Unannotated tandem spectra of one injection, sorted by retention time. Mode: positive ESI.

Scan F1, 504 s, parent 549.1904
strong (>30%): 184.043 228.067 377.042 395.055
medium (5-30%): 167.998 168.997 169.984 176.130 184.079 199.062 206.012 207.011 224.017 225.024 229.079 247.166 283.174 297.276 298.137 313.163 320.070 323.290 339.239 357.310 382.204 395.126 396.050 397.071 433.305 436.262 446.293 449.357 495.418 509.380 528.293 533.494

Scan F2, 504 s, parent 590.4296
strong (>30%): 251.190 260.124 280.156 463.325 530.335 531.352 588.352
medium (5-30%): 192.097 198.861 216.138 234.155 235.071 259.968 275.246 278.227 279.116 281.171 282.139 284.079 299.176 371.260 396.120 404.281 418.221 418.298 425.301 467.312 476.214 491.369 494.388 513.373 543.162 545.240 571.157 571.349 587.410

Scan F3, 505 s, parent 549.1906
strong (>30%): 184.047 228.067 377.047 397.052
medium (5-30%): 167.994 185.042 195.062 209.099 210.057 217.123 225.030 230.098 233.153 245.108 263.051 266.243 293.064 323.188 336.257 337.222 360.147 378.161 378.336 380.038 382.223 395.060 396.051 401.920 418.790 420.215 445.313 448.097 453.960 501.345 503.227 546.494

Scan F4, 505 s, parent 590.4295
strong (>30%): 262.154 280.154 309.227 367.270 474.284 530.338 587.420 588.350
medium (5-30%): 211.116 243.095 251.186 252.169 253.073 256.173 277.214 278.104 295.198 319.082 339.190 351.240 375.191 423.250 431.234 472.328 474.250 477.381 478.249 490.244 493.387 499.203 524.187 531.355 533.277 553.351 585.484 588.419

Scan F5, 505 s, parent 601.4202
strong (>30%): 313.201 389.255 429.284 447.292 505.330 506.339 561.352 563.380
medium (5-30%): 195.148 225.141 233.187 265.158 271.160 291.210 296.164 314.195 315.235 331.209 351.322 352.284 352.303 353.294 369.344 370.314 371.244 387.236 390.259 448.297 487.322 503.313 521.380 539.191 543.377 585.361 598.525 599.522

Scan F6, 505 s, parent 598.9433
strong (>30%): 351.299 389.251 447.290 505.340 563.370
medium (5-30%): 233.172 251.185 291.220 309.227 311.181 323.264 331.206 333.290 341.282 343.202 344.213 344.295 353.292 367.269 369.315 371.236 387.319 389.338 390.258 390.313 429.283 445.279 448.297 483.353 487.318 503.318 506.337 564.376

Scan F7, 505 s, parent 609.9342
strong (>30%): 313.195 447.291 505.336 563.373 607.345 608.345
medium (5-30%): 175.134 233.171 234.190 253.192 283.262 303.234 309.230 310.279 331.206 367.271 371.242 389.247 390.256 403.319 405.277 415.722 429.314 445.281 448.297 465.286 477.305 487.326 504.323 521.287 536.736 549.302 595.434 604.566 606.425 608.411

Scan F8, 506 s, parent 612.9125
strong (>30%): 612.913
medium (5-30%): 389.244 390.250 447.288 505.338 563.368
weak (<5%): 196.090 233.174 234.186 255.156 255.204 270.244 273.181 284.261 293.212 313.200 315.223 324.281 329.193 331.205 332.293 341.158 367.189 396.264 429.966 448.294 452.198 457.308 487.322 561.354 564.385 565.402 571.184 603.398 609.346 611.406

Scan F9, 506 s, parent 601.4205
strong (>30%): 389.254 447.293 505.334 563.375
medium (5-30%): 234.179 289.087 292.219 300.066 305.199 313.199 331.210 341.279 342.281 343.195 370.323 371.236 387.251 390.254 409.268 429.277 445.280 448.300 487.321 488.343 503.331 506.327 521.384 542.351 543.385 546.366 547.323 564.379 585.361 598.434 598.525 599.405

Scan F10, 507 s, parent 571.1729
strong (>30%): 399.024 404.184 571.171
medium (5-30%): 206.017 331.226 332.222 333.248 377.043 400.034 401.022 405.186 569.416 569.535
weak (<5%): 185.115 187.144 207.138 232.033 233.048 239.158 244.007 245.010 295.196 317.251 317.296 320.345 332.101 369.359 378.040 378.166 403.028 405.232 406.197 415.265 419.035 422.186 555.391

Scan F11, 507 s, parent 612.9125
strong (>30%): 612.912
medium (5-30%): 330.177 331.213 371.243 389.244 390.246 395.259 447.291 448.299 505.335 563.388
weak (<5%): 189.127 233.176 278.230 297.074 310.310 313.203 316.156 317.200 350.227 364.204 367.203 374.261 388.271 406.226 429.242 445.277 446.348 452.327 457.361 506.339 507.329 564.369 567.364 603.419 609.410

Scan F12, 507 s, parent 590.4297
strong (>30%): 233.171 251.187 281.154 313.206 331.216 569.544 570.529 587.409 588.345 588.422
medium (5-30%): 223.040 227.144 229.067 241.030 246.231 262.139 280.157 291.217 295.188 297.144 299.253 311.248 319.069 322.170 325.218 331.260 332.215 349.263 367.266 387.198 397.233 425.307 463.262 530.342 574.254 580.808

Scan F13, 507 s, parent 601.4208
strong (>30%): 313.201 389.250 447.294 505.332 506.335 563.376 564.377
medium (5-30%): 229.144 234.180 243.105 255.211 273.170 306.297 309.224 331.208 337.151 345.247 351.314 352.310 353.303 371.233 407.312 409.275 425.308 429.281 432.191 448.294 449.297 483.350 491.268 521.395 543.379 544.383 585.364 598.422 599.348

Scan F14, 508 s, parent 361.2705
strong (>30%): 187.145 210.104 215.203 243.219 266.247 273.253 280.258 302.062 313.198 313.283 319.210 322.184 332.215
medium (5-30%): 278.127

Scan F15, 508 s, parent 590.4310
strong (>30%): 281.139 569.532 570.534
medium (5-30%): 175.129 216.832 233.179 251.187 255.170 263.166 274.180 309.230 322.176 331.217 331.297 335.172 347.237 349.221 349.259 351.247 367.267 406.121 410.107 447.125 456.788 505.259 505.955 508.236 525.293 539.447 571.533 572.538 573.158 587.402 587.544 588.365 588.415

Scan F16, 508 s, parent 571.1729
strong (>30%): 399.025 404.186 569.533 571.173
medium (5-30%): 295.201 313.204 314.289 317.250 331.211 333.238 377.041 400.030 401.017 405.188
weak (<5%): 179.017 231.065 244.010 245.010 249.116 255.206 263.128 263.164 311.295 313.291 314.197 319.266 331.291 333.108 337.204 375.188 400.133 406.189 475.331 510.363 514.315 552.518

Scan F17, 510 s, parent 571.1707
strong (>30%): 211.149 569.528 571.172
medium (5-30%): 199.150 244.006 259.062 263.130 270.129 279.172 295.194 300.291 305.140 311.286 313.285 314.201 318.017 327.104 331.168 332.214 365.041 377.048 399.025 404.190 404.279 405.280 407.325 408.117 460.223 474.306 475.397 502.310 503.349 527.363 537.292 551.510 569.593

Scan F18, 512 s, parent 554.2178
strong (>30%): 223.065 225.043 239.144 299.061 355.071
medium (5-30%): 226.038 240.146 260.027 267.001 268.974 281.048 285.010 300.063 301.059 303.020 356.072 357.069 373.088 498.150 499.154
weak (<5%): 207.030 223.189 246.952 258.148 286.010 303.055 316.073 318.160 330.198 331.162 359.254 371.105 373.222 387.239 551.629 554.216

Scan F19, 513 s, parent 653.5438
strong (>30%): 309.277 310.279
medium (5-30%): 290.244 321.252 322.238 340.241 352.282 355.240 357.272 358.258 375.282 385.302 411.357 463.280 650.426 653.548
weak (<5%): 191.053 191.147 210.232 237.222 310.170 312.255 313.208 317.988 321.298 336.251 351.282 354.215 369.313 372.336 433.352 438.239 513.351 572.379 636.535 650.396

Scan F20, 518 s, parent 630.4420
strong (>30%): 186.121 313.199 389.249 390.255 447.292 503.316 505.339 563.375 621.412
medium (5-30%): 208.092 233.175 271.244 301.161 308.156 309.147 309.270 310.235 319.223 327.275 331.206 337.304 349.261 371.238 373.073 386.300 401.732 425.306 439.275 441.312 448.298 584.407 599.336 611.425 614.275 622.419 628.452

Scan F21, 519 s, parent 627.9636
strong (>30%): 313.200 389.252 447.294 505.335
medium (5-30%): 233.179 235.176 255.163 308.149 331.207 333.299 349.275 351.295 352.284 367.270 369.316 371.248 387.238 387.314 397.260 404.678 421.253 425.315 445.274 487.327 503.323 506.332 545.360 563.378 571.376 572.397 592.492 619.404 620.403 621.421 622.416 625.554

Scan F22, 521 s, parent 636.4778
strong (>30%): 389.252 447.293 505.335 563.372
medium (5-30%): 217.119 233.171 233.197 244.118 245.222 283.786 307.183 309.228 311.299 313.199 331.202 340.222 349.257 357.276 367.300 371.238 390.250 425.311 445.265 483.350 487.315 498.348 503.309 506.337 564.381 576.387 618.277 621.411 633.392 633.466 634.417 634.927

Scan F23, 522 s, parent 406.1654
strong (>30%): 167.998 183.116 239.178 240.182 406.163
medium (5-30%): 169.987 170.036 181.037 184.117 196.128 197.097 215.176 222.135 225.045 229.151 241.033 253.167 257.138 259.097 267.166 277.141 280.118 283.264 297.218 299.249 301.087 306.149 311.268 347.134 347.170 365.247 379.064 389.230 390.282 391.299 404.361

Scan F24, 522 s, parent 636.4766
strong (>30%): 447.294 505.334 563.370 621.415 622.420
medium (5-30%): 175.138 188.104 189.091 189.131 204.178 233.821 234.182 255.138 255.165 268.137 286.113 299.061 311.301 312.293 331.212 367.270 389.252 403.309 425.314 429.297 445.281 448.296 506.330 541.462 559.424 576.416 577.409 581.247 604.425 623.285 634.427

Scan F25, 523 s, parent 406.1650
strong (>30%): 167.995 239.180
medium (5-30%): 169.989 173.045 180.134 183.129 189.093 190.090 195.080 198.139 200.085 213.131 214.041 225.041 235.148 237.996 240.181 242.111 246.233 310.265 360.316 363.217 404.335
weak (<5%): 253.072

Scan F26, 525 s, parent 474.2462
strong (>30%): 191.143 418.185 419.190 474.243
medium (5-30%): 173.141 176.146 185.093 185.134 191.106 192.146 193.145 195.065 195.116 211.111 219.209 225.126 250.057 279.152 315.233 316.239 324.140 327.106 340.141 348.163 359.137 392.319 419.314 420.186
weak (<5%): 197.093 232.110 271.014 286.111 326.163 362.190 395.341 406.141

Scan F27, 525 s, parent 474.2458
strong (>30%): 191.142 418.183 474.245
medium (5-30%): 173.131 184.072 189.174 192.144 193.146 224.202 225.133 226.124 230.001 266.210 268.077 269.081 295.203 315.238 324.152 373.217 418.471 419.184 420.181
weak (<5%): 175.113 177.131 178.081 187.152 211.109 231.133 239.140 267.213 285.097 293.205 307.306 361.162 367.230 417.216

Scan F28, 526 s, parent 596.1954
strong (>30%): 191.144 383.228 446.090 540.136 596.196
medium (5-30%): 182.010 192.154 193.105 226.221 233.117 239.144 245.101 253.179 266.067 279.175 281.153 294.091 294.248 319.073 323.204 327.156 327.232 341.245 343.199 352.292 384.182 406.058 415.191 447.103 448.094 449.087 451.300 485.075 485.318 542.123 594.397

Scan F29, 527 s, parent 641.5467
strong (>30%): 349.284 367.293 368.281 385.307 386.310 403.320 641.547
medium (5-30%): 235.205 321.289 339.301 350.281 351.275 369.284 371.326 394.329 404.320 605.524 623.533 624.531
weak (<5%): 181.116 215.210 242.245 268.228 308.299 313.140 352.231 397.308 405.326 412.328 424.401 453.151 475.211 495.322 505.334 564.411 639.515

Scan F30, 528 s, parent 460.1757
strong (>30%): 237.127 356.114
medium (5-30%): 209.134 215.142 222.106 238.130 279.170 293.190 404.112 460.174
weak (<5%): 180.003 181.101 182.100 184.884 190.135 207.086 223.125 294.199 357.116 407.301

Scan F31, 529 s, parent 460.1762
strong (>30%): 237.126
medium (5-30%): 209.131 215.143 222.106 238.131 293.191 300.053 356.117
weak (<5%): 177.069 184.887 194.106 209.100 220.094 229.196 234.103 262.932 266.117 279.178 291.074 292.189 295.208 308.110 310.197 311.204 323.147 357.112 358.143 403.110 404.121 408.226 413.251 457.386

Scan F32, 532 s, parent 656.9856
strong (>30%): 251.188 313.197 339.257 357.273 389.255 447.293 505.330 563.369 621.426 653.544 654.539
medium (5-30%): 197.118 233.175 241.163 291.210 318.283 319.144 331.217 341.276 349.282 367.265 385.317 386.349 399.314 407.300 425.309 429.272 448.304 495.307 496.292 513.403 541.400 601.523 612.448 640.444 654.363

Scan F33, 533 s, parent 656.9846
strong (>30%): 193.141 233.173 357.277 375.283 389.249 447.290 483.347 505.332 563.378 653.551 654.546
medium (5-30%): 175.140 231.150 255.156 310.304 313.198 321.256 322.300 340.238 351.287 353.306 358.284 371.244 376.283 425.304 448.288 465.340 485.361 503.326 506.335 564.380 603.418 621.419 622.430 638.556 655.481

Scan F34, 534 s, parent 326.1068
strong (>30%): 199.967 242.249
medium (5-30%): 165.972 166.980 200.967 201.960 241.195 243.253 324.327
weak (<5%): 167.019 185.131 239.184 242.161 243.228

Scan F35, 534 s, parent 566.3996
strong (>30%): 191.141 239.144 351.265 399.269
medium (5-30%): 183.083 192.157 211.124 240.144 243.104 246.117 250.126 254.826 265.163 281.142 295.209 296.207 305.226 310.321 343.210 343.308 345.196 350.247 351.180 363.291 394.265 400.271 409.107 429.264 436.279 444.066 473.326 491.424 510.386 530.351 551.345 563.372

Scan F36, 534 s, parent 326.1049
strong (>30%): 199.966 242.249
medium (5-30%): 165.983 200.970 201.961 241.193 243.247
weak (<5%): 166.992 167.988 200.043 203.152 237.118 245.036 251.899 254.865 268.271 283.178 297.182

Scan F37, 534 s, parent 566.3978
strong (>30%): 191.145 399.268
medium (5-30%): 177.126 195.138 239.139 241.198 260.129 263.191 295.203 297.197 343.198 352.275 400.270 402.341 410.116 414.212 415.257 416.275 436.131 436.193 437.047 454.360 465.347 471.350 536.369
weak (<5%): 192.149 211.113 253.079 303.133 312.315 351.265 393.280 405.237 429.285 530.325 564.425

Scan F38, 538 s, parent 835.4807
strong (>30%): 835.479
weak (<5%): 191.104 204.138 229.141 244.125 265.213 311.121 311.223 312.302 367.285 373.261 395.251 397.352 404.374 405.132 406.348 471.325 488.249 495.315 575.504 597.496 635.364 662.461 667.552 682.452 717.418 721.470 740.568 747.480 772.492 774.566 780.542 809.555 832.918 833.498 833.553

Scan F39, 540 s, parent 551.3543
strong (>30%): 185.079 379.210 491.329 551.360
medium (5-30%): 167.080 179.035 183.063 183.117 219.173 225.121 238.069 245.104 249.079 252.020 265.032 266.139 280.093 294.209 315.134 327.176 364.226 376.298 411.377 423.276 435.258 438.206 439.231 440.229 441.262 450.317 462.175 489.308 533.336 534.344 548.314 549.328

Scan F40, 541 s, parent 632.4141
strong (>30%): 211.095 572.391 632.408
medium (5-30%): 179.040 191.148 193.084 209.088 211.142 217.117 239.136 240.098 242.117 244.140 250.174 259.184 265.080 266.153 277.217 293.172 294.186 306.291 308.145 309.154 355.068 371.319 411.351 456.244 460.268 462.316 470.367 520.290 545.394 573.397 584.382 584.424 630.399

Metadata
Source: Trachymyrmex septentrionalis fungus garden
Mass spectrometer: maXis
This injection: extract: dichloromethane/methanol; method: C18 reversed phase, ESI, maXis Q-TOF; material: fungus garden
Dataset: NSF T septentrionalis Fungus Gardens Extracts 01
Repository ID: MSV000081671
